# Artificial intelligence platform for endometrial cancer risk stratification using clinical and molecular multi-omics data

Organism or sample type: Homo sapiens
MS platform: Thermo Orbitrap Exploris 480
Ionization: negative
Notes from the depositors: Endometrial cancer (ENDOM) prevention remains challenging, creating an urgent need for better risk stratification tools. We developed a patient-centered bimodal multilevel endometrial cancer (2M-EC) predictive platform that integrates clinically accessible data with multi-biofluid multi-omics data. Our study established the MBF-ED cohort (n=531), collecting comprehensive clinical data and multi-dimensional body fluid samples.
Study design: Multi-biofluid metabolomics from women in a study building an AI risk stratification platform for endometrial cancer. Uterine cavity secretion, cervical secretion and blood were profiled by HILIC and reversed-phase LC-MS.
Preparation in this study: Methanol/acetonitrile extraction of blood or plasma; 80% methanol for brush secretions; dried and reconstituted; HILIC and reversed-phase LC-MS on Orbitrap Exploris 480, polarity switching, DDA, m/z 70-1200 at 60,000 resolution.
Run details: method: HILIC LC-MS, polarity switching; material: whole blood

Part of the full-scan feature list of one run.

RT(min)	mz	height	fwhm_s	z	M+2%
0.76	157.123	7.4e6	2	-	-
0.76	167.108	6.2e6	3	-	-
0.76	411.348	5.1e6	5	-	-
0.76	239.165	5.0e6	3	-	-
0.76	533.457	5.0e6	3	-	-
0.76	126.996	4.6e6	2	-	-
0.76	461.363	3.8e6	3	-	-
0.76	409.332	3.8e6	3	-	-
0.76	395.317	3.3e6	2	-	-
0.76	479.374	3.2e6	4	-	-
0.76	267.197	2.7e6	3	-	-
0.76	287.223	2.2e6	3	-	-
0.76	405.374	2.1e6	2	-	-
0.76	407.280	1.8e6	4	-	-
0.77	579.499	8.2e6	3	1	-
0.77	311.223	8.0e6	3	-	-
0.77	862.480	7.8e6	3	1	-
0.77	315.254	7.5e6	3	-	-
0.77	435.311	7.3e6	4	-	-
0.77	393.301	7.1e6	4	-	-
0.77	607.458	7.0e6	2	-	-
0.77	860.480	7.0e6	3	1	-
0.77	479.338	6.7e6	3	-	-
0.77	449.328	6.3e6	3	-	-
0.77	179.057	5.8e6	3	-	-
0.77	886.482	5.7e6	3	-	-
0.77	213.150	5.6e6	3	-	-
0.77	425.327	5.2e6	2	-	-
0.77	569.478	5.1e6	3	-	-
0.77	403.358	5.1e6	3	-	-
0.77	459.348	4.8e6	3	-	-
0.77	389.270	4.7e6	2	-	-
0.77	327.181	4.3e6	3	-	-
0.77	884.480	4.0e6	3	-	-
0.77	429.301	3.9e6	3	-	-
0.77	748.528	3.9e6	2	-	-
0.77	885.484	3.9e6	2	-	-
0.77	407.316	3.8e6	3	-	-
0.77	141.092	3.8e6	2	-	-
0.77	487.343	3.7e6	3	-	-
0.77	389.342	3.0e6	3	-	-
0.77	255.124	2.6e6	3	-	-
0.77	505.353	2.6e6	3	-	-
0.77	543.405	2.5e6	3	-	-
0.78	838.479	7.9e6	4	1	21
0.78	868.607	6.9e6	2	-	-
0.78	770.569	5.9e6	3	1	-
0.78	794.569	5.1e6	3	-	-
0.78	886.617	4.9e6	9	1	-
0.78	740.523	3.9e6	2	-	-
0.78	814.560	3.8e6	2	-	-
0.78	128.072	3.3e6	2	-	-
0.78	90.732	2.6e6	2	-	-
0.78	698.486	1.8e6	3	-	-
0.78	866.508	1.7e6	3	-	-
0.78	824.579	1.6e6	2	-	-
0.79	1038.807	3.8e6	3	1	-
0.79	1036.794	3.3e6	4	1	-
0.79	241.217	3.0e6	7	-	-
0.79	602.843	2.4e6	4	2	-
0.79	608.842	2.1e6	3	-	-
0.79	1062.807	2.0e6	5	-	-
0.79	1012.794	1.9e6	3	-	-
0.79	888.497	1.6e6	5	-	-
0.79	614.843	1.4e6	5	-	-
0.81	331.060	3.2e6	2	-	-
0.81	267.233	2.7e6	5	-	-
0.81	329.249	2.3e6	6	-	-
0.81	1060.793	1.9e6	5	-	-
0.81	412.984	1.6e6	3	-	-
0.81	328.236	1.5e6	5	-	-
0.81	301.217	1.2e6	5	-	-
0.81	295.264	1.1e6	3	-	-
0.81	343.995	1.0e6	16	-	-
0.82	307.264	4.0e6	8	-	-
0.82	305.249	3.1e6	5	-	-
0.82	361.236	2.1e6	7	-	-
0.82	449.131	1.6e6	4	-	-
0.82	431.278	1.1e6	8	-	-
0.82	226.189	8.9e5	3	-	-
0.82	224.174	7.1e5	4	-	-
0.82	98.025	6.7e5	4	-	-
0.82	182.046	6.0e5	5	-	-
0.83	368.162	1.9e6	10	-	-
0.83	259.010	9.2e5	6	-	-
0.83	399.220	8.6e5	8	-	-
0.83	208.028	7.3e5	7	-	-
0.83	107.050	6.1e5	6	-	-
0.84	624.855	1.6e6	6	-	-
0.84	263.023	1.6e6	5	-	-
0.84	398.172	1.2e6	10	-	-
0.84	391.226	9.3e5	7	-	-
0.84	296.231	9.2e5	11	-	-
0.84	249.186	9.1e5	7	-	-
0.84	254.574	6.6e5	5	-	-
0.84	172.142	6.2e5	7	-	-
0.85	80.913	3.6e6	4	-	-
0.85	140.986	2.2e6	7	-	-
0.85	185.012	1.7e6	10	-	-
0.85	429.195	9.7e5	7	-	-
